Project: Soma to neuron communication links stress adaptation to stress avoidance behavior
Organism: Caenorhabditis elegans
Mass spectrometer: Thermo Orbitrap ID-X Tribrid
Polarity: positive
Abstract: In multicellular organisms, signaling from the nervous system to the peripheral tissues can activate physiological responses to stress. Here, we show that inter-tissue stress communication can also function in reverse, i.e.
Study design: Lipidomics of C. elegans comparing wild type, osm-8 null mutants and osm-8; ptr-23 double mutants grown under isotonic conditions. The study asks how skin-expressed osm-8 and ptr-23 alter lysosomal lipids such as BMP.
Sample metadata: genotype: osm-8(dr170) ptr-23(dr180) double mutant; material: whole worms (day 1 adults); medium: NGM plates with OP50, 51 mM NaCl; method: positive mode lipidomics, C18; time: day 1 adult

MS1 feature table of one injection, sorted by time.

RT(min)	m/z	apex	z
6.48	802.5959	2.8e5	-
6.48	756.5174	2.2e5	1
6.48	388.2329	2.2e5	-
6.48	864.5735	1.5e5	-
6.50	848.5769	1.9e5	-
6.50	800.5436	1.9e5	-
6.53	688.4910	5.6e5	1
6.53	385.3311	2.6e5	-
6.55	808.5488	4.4e5	-
6.55	432.7460	1.9e5	-
6.58	827.4893	7.7e5	1
6.58	837.5275	5.4e5	2
6.58	1250.2944	4.7e5	2
6.58	338.3416	3.1e5	-
6.60	383.3881	7.8e5	1
6.60	824.5789	4.6e5	-
6.60	913.6413	3.2e5	1
6.60	864.4940	3.0e5	1
6.60	849.0215	2.8e5	-
6.60	927.6577	2.5e5	1
6.60	1261.7862	1.9e5	-
6.60	930.5225	1.7e5	-
6.63	826.4962	1.0e6	1
6.63	826.4569	2.7e5	-
6.63	943.6532	2.1e5	1
6.63	845.5121	1.6e5	2
6.65	854.5899	4.1e5	1
6.65	584.0280	1.7e5	-
6.65	540.4468	1.6e5	-
6.68	810.5635	3.0e5	1
6.68	794.5334	2.6e5	1
6.68	875.5385	2.4e5	2
6.71	676.4909	3.8e5	1
6.71	776.5431	2.4e5	-
6.71	846.5633	1.5e5	-
6.73	840.5717	4.0e5	1
6.73	432.2953	2.7e5	-
6.73	836.5795	2.2e5	-
6.73	566.4412	1.5e5	-
6.76	786.5640	1.0e6	1
6.76	820.5483	7.5e5	1
6.76	390.2485	4.8e5	-
6.76	406.2797	1.9e5	-
6.76	759.4977	1.6e5	-
6.76	522.3270	1.5e5	-
6.78	822.5639	1.0e6	1
6.78	829.5827	6.4e5	-
6.78	350.2172	3.8e5	-
6.81	726.5066	1.6e6	1
6.81	852.5739	3.9e5	-
6.81	488.3944	2.7e5	1
6.81	717.2106	1.8e5	-
6.81	717.4611	1.8e5	-
6.81	478.3889	1.7e5	-
6.81	956.6140	1.6e5	-
6.83	404.2641	4.2e5	-
6.83	384.3835	3.4e5	1
6.83	352.2329	2.8e5	-
6.83	955.9447	2.6e5	-
6.83	1433.9156	1.9e5	-
6.83	363.2208	1.6e5	-
6.83	844.6057	1.5e5	1
6.86	830.5898	1.2e6	1
6.86	714.5067	1.1e6	1
6.86	812.5220	4.7e5	-
6.86	808.5480	2.8e5	-
6.86	796.5125	1.5e5	-
6.86	520.3112	1.4e5	-
6.88	836.5196	5.2e5	1
6.88	774.5050	4.0e5	1
6.88	872.5901	1.8e5	-
6.88	378.2485	1.7e5	-
6.88	446.3111	1.5e5	-
6.88	734.4759	1.5e5	-
6.93	842.5901	4.9e5	1
6.93	446.3626	3.4e5	-
6.96	762.5640	1.7e5	1
6.96	661.5279	1.5e5	-
6.98	814.5933	1.7e5	1
7.03	826.5599	3.9e5	1
7.03	814.0302	2.3e5	-
7.03	1215.2967	2.0e5	-
7.03	889.6425	1.6e5	1
7.03	919.6528	1.5e5	-
7.06	702.5066	1.4e6	1
7.06	1241.9406	7.1e5	1
7.06	802.4885	6.4e5	1
7.06	802.4982	5.5e5	-
7.06	798.5280	3.1e5	1
7.06	802.4742	2.6e5	-
7.06	840.4934	2.4e5	1
7.06	664.4911	1.8e5	-
7.06	906.5223	1.7e5	-
7.09	786.5030	5.8e5	1
7.09	955.6106	1.8e5	3
7.11	812.5797	3.8e5	1
7.11	717.2110	2.2e5	-
7.14	364.2329	4.6e5	1
7.14	334.2223	3.4e5	-
7.14	780.5169	3.2e5	1
7.14	852.5741	3.0e5	-
7.14	392.2643	2.9e5	-
7.14	758.5327	2.6e5	1
7.14	352.2329	2.5e5	-
7.14	437.3455	2.1e5	-
7.14	386.2536	1.7e5	-
7.14	899.2279	1.6e5	3
7.16	1348.8407	2.3e5	2
7.16	826.5951	1.9e5	1
7.16	466.3009	1.6e5	-
7.16	294.1910	1.5e5	-
7.19	812.5199	8.9e5	1
7.19	466.4253	3.0e5	-
7.19	832.6045	2.3e5	-
7.19	774.5641	2.1e5	1
7.19	674.9236	1.6e5	2
7.21	848.5918	4.0e5	1
7.21	836.5805	3.8e5	-
7.21	750.5069	3.1e5	1
7.21	427.3781	2.6e5	-
7.24	816.5540	4.9e5	1
7.24	676.5508	2.6e5	1
7.24	712.4907	1.6e5	-
7.24	851.0364	1.4e5	-
7.26	800.5799	1.1e6	1
7.26	828.5011	6.1e5	1
7.26	866.5102	3.3e5	1
7.26	945.6692	1.5e5	-
7.26	1254.3209	1.4e5	-
7.29	839.5425	2.1e5	2
7.29	1253.8212	1.9e5	-
7.31	484.4359	7.1e5	1
7.31	915.6589	2.4e5	-
7.31	1102.2036	1.9e5	-
7.34	419.3859	8.2e5	1
7.34	584.4520	5.0e5	1
7.34	414.4305	5.0e5	-
7.34	442.4618	4.2e5	1
7.34	788.5225	3.7e5	1
7.34	361.3828	3.6e5	-
7.34	818.5917	2.8e5	1
7.34	831.5925	1.8e5	-
7.34	707.5933	1.6e5	-
7.36	371.3056	4.9e5	1
7.36	874.5438	3.2e5	1
7.39	413.2661	3.3e5	-
7.39	288.2532	3.1e5	-
7.42	436.3420	6.8e5	-
7.42	399.3832	6.4e5	1
7.42	406.2434	4.5e5	1
7.42	448.2904	3.3e5	-
7.42	730.5287	3.2e5	-
7.42	883.5324	2.8e5	-
7.42	905.5147	1.9e5	-
7.42	623.5033	1.5e5	-
7.42	928.5903	1.5e5	-
7.42	494.2959	1.5e5	-
7.44	702.5066	1.6e6	1
7.44	774.5041	1.3e6	1
7.44	690.5066	5.9e5	1
7.44	810.5769	5.6e5	1
7.44	888.5171	3.6e5	1
7.44	408.2591	3.5e5	-
7.44	916.5482	3.2e5	1
7.44	760.5480	3.2e5	1
7.44	856.6058	2.6e5	1
7.47	450.3060	1.5e5	-
7.52	366.3730	2.7e5	1
7.54	836.5916	8.9e5	1
7.54	722.4753	5.0e5	1
7.54	778.4908	2.4e5	1
7.57	788.5795	3.6e5	1
7.57	840.5743	3.4e5	1
7.57	778.4999	1.8e5	-
7.57	810.5629	1.8e5	-
7.57	813.5835	1.6e5	-
7.59	814.5371	2.5e5	2
7.62	839.5397	3.3e5	2
7.62	838.5347	2.7e5	-
7.62	1228.8129	2.3e5	-
7.62	886.3995	1.5e5	-
7.62	874.6069	1.5e5	1
7.64	729.5257	1.3e6	-
7.64	828.5937	9.7e5	-
7.64	828.6045	8.2e5	1
7.64	852.5740	7.0e5	1
7.64	838.5957	2.3e5	1
7.64	866.5103	2.3e5	1
7.64	915.6587	1.5e5	-
7.64	929.6750	1.5e5	-
7.67	1253.8197	2.1e5	-
7.67	678.5066	1.9e5	1
7.67	916.6621	1.8e5	-
7.67	945.6695	1.5e5	1
7.69	758.5330	2.7e5	1
7.69	851.0356	1.8e5	-
7.72	776.5433	2.0e5	-
7.72	679.0893	1.5e5	-
7.75	760.5482	2.5e5	1
7.75	1017.1278	1.4e5	2
7.77	698.4990	1.4e6	1
7.77	670.4678	1.4e6	1
7.77	413.2661	2.7e5	1
7.77	348.2380	2.5e5	-
7.77	740.5458	2.0e5	-
7.77	1456.9891	1.9e5	1
7.77	782.5327	1.8e5	1
7.77	318.2275	1.5e5	-
7.80	711.4944	7.6e5	1
7.80	854.5686	4.0e5	1
7.80	352.2329	2.4e5	-
7.80	736.4917	2.2e5	1
7.80	690.5669	2.0e5	-
7.80	1050.6725	1.7e5	-
7.80	777.5236	1.7e5	-
7.80	438.2696	1.6e5	-
7.80	506.3323	1.6e5	-
7.80	376.1966	1.4e5	-
7.82	690.5066	7.6e5	1
7.82	437.3456	1.7e5	-
7.82	412.3785	1.4e5	-
7.85	834.5637	3.6e5	1
7.87	724.5145	4.3e5	1
7.87	836.5787	4.0e5	1
7.87	764.5235	2.2e5	1
7.90	750.5033	2.2e5	-
7.90	737.5111	1.8e5	-
7.92	710.4756	9.4e5	1
7.92	696.4833	6.8e5	1
7.95	707.5696	2.8e5	1
7.95	1483.0031	2.5e5	1
7.95	842.5102	2.4e5	1
7.95	827.0380	2.2e5	-
7.95	612.5558	2.1e5	1
7.95	921.6681	1.8e5	-
7.97	804.5142	8.9e5	1
7.97	804.6026	8.3e5	1
7.97	815.5425	4.3e5	2
7.97	891.6568	2.5e5	1
7.97	805.4934	2.2e5	-
7.97	1217.3171	2.1e5	2
7.97	908.5397	1.9e5	-
7.97	905.6734	1.5e5	1
8.00	816.5528	1.4e6	1
8.00	856.6050	1.7e5	-
8.02	804.5925	9.6e5	-
8.02	698.4762	2.6e5	1
8.02	1050.3361	2.0e5	-
8.02	804.4753	1.9e5	-
8.02	1199.3135	1.6e5	2
8.05	804.4899	4.5e5	-
8.05	852.5522	3.7e5	1
8.05	1198.8123	3.0e5	1
8.05	888.6234	1.9e5	-
8.05	796.5349	1.9e5	2
8.08	766.5838	4.5e5	1
8.08	813.5380	2.5e5	-
8.08	766.5009	2.3e5	-
8.08	354.3731	1.7e5	-
8.08	853.6441	1.5e5	-
8.10	824.5914	1.6e6	1
8.10	1482.0529	4.9e5	1
8.10	788.0064	1.4e5	-
8.13	802.5963	3.0e5	1
8.13	738.5040	2.9e5	1
8.13	745.7197	1.5e5	2
8.15	776.5197	8.9e5	1
8.15	786.5068	7.9e5	1
8.15	839.5550	5.8e5	1
8.15	736.4916	5.4e5	1
8.15	812.5913	3.9e5	1
8.15	745.9690	1.6e5	-
8.15	822.5284	1.5e5	-
8.18	705.5543	6.1e5	1
8.20	836.5793	2.2e5	1
8.23	439.4145	2.0e5	-
8.23	393.4091	1.6e5	-
8.25	435.3808	7.3e5	1
8.25	888.5594	5.6e5	1
8.25	395.3883	4.2e5	1
8.25	404.2643	4.0e5	-
8.25	420.2592	3.8e5	-
8.25	678.5068	3.6e5	1
8.25	796.5125	2.9e5	-
8.25	422.2748	1.7e5	-
8.25	478.3010	1.7e5	-
8.25	386.2537	1.5e5	-
8.25	458.4568	1.4e5	-
8.28	436.3421	8.0e5	1
8.28	390.2486	4.0e5	-
8.28	352.2329	2.5e5	-
8.28	464.2853	2.5e5	-
8.28	460.2905	1.6e5	-
8.28	378.2486	1.6e5	-
8.28	416.2643	1.4e5	-
8.28	444.2956	1.4e5	-
8.30	802.5355	1.3e6	1
8.30	823.6039	1.0e6	1
8.30	350.2173	4.0e5	-
8.30	408.2591	3.6e5	-
8.30	724.4909	3.5e5	1
8.30	448.2905	3.3e5	-
8.30	306.1911	2.8e5	-
8.30	348.2381	2.3e5	-
8.30	374.2537	2.2e5	-
8.33	346.2224	4.8e5	1
8.33	392.2643	2.5e5	-
8.33	388.2694	2.4e5	-
8.33	434.2748	2.0e5	-
8.33	718.6193	1.7e5	1
8.33	363.2209	1.5e5	-
8.33	450.3061	1.5e5	-
8.35	790.5383	9.6e5	1
8.35	812.5202	1.5e5	-
8.35	797.5440	1.4e5	-
8.40	480.4774	3.5e5	-
8.43	818.5695	1.5e6	1
8.43	752.5222	7.0e5	1
8.46	830.6094	6.9e5	-
8.46	830.6204	6.6e5	1
8.46	686.4753	6.1e5	1
8.46	411.4196	5.7e5	1
8.46	814.5956	3.8e5	1
8.46	841.5586	2.3e5	2
8.46	726.5043	2.3e5	1
8.46	830.6361	2.2e5	-
8.46	447.3467	2.2e5	-
8.46	853.0532	1.4e5	-
8.48	868.5256	2.5e5	1
8.48	917.6734	2.2e5	1
8.48	831.5308	1.8e5	-
8.51	830.5165	6.0e5	1
8.53	760.5489	2.8e5	1
8.53	1484.0693	2.1e5	1
8.56	1398.0197	9.4e5	1
8.56	723.5883	8.2e5	1
8.56	838.6072	7.2e5	1
8.56	514.4829	2.6e5	1
8.56	362.2978	2.4e5	-
8.56	780.5155	1.6e5	-
8.56	780.6006	1.5e5	-
8.58	1348.0040	5.4e5	1
8.58	800.5913	5.4e5	1
8.58	1360.0036	4.6e5	1
8.58	1309.9880	4.4e5	1
8.58	902.5755	1.9e5	-
8.61	674.4753	3.7e5	1
8.63	914.5751	8.2e5	1
8.63	374.2174	2.1e5	-
8.63	836.5795	1.8e5	-
8.63	352.2330	1.7e5	-
8.66	858.4822	6.4e5	1
8.66	886.5134	4.9e5	1
8.66	776.5202	4.0e5	1
8.66	899.5088	3.0e5	1
8.66	686.4757	2.6e5	-
8.66	721.5854	2.5e5	1
8.66	812.5913	1.9e5	1
8.66	406.2799	1.6e5	-
8.66	728.5224	1.5e5	-
8.66	437.3456	1.5e5	-
8.71	712.4912	8.3e5	1
8.71	752.5204	5.4e5	1
8.71	827.5546	4.8e5	-
8.71	788.5913	2.6e5	-
8.73	784.5667	1.4e5	-
8.76	864.6218	9.7e5	1
8.76	806.5295	1.8e5	-
8.78	828.5515	1.5e6	1
8.81	792.5914	8.9e5	1
8.81	806.5188	2.4e5	-
8.81	815.0370	2.1e5	-
8.81	810.5520	1.6e5	2
8.84	792.5048	9.1e5	1
8.84	792.4906	3.0e5	1
8.84	879.6587	2.8e5	1
8.84	792.4775	2.4e5	-
8.84	1199.3164	2.1e5	2
8.84	830.5094	1.9e5	1
8.84	1206.3251	1.5e5	2
8.86	804.0461	3.2e5	1
8.86	893.6728	2.0e5	1
8.89	1481.1060	2.2e5	1
8.91	888.6222	4.5e5	1
8.94	852.5514	6.5e5	1
8.94	724.4913	6.2e5	1
8.94	762.5642	3.8e5	1
8.94	840.5509	2.7e5	1
8.94	1460.0697	2.2e5	-
8.94	711.5415	1.9e5	-
8.96	752.5202	9.0e5	1
8.96	788.5913	4.5e5	1
8.96	448.2906	2.8e5	-
8.96	446.2749	1.9e5	-
8.96	876.6221	1.7e5	1
8.96	406.2800	1.7e5	-
8.96	714.5050	1.7e5	-
8.96	728.5224	1.6e5	1
8.99	406.2436	4.5e5	1
8.99	408.2592	3.1e5	1
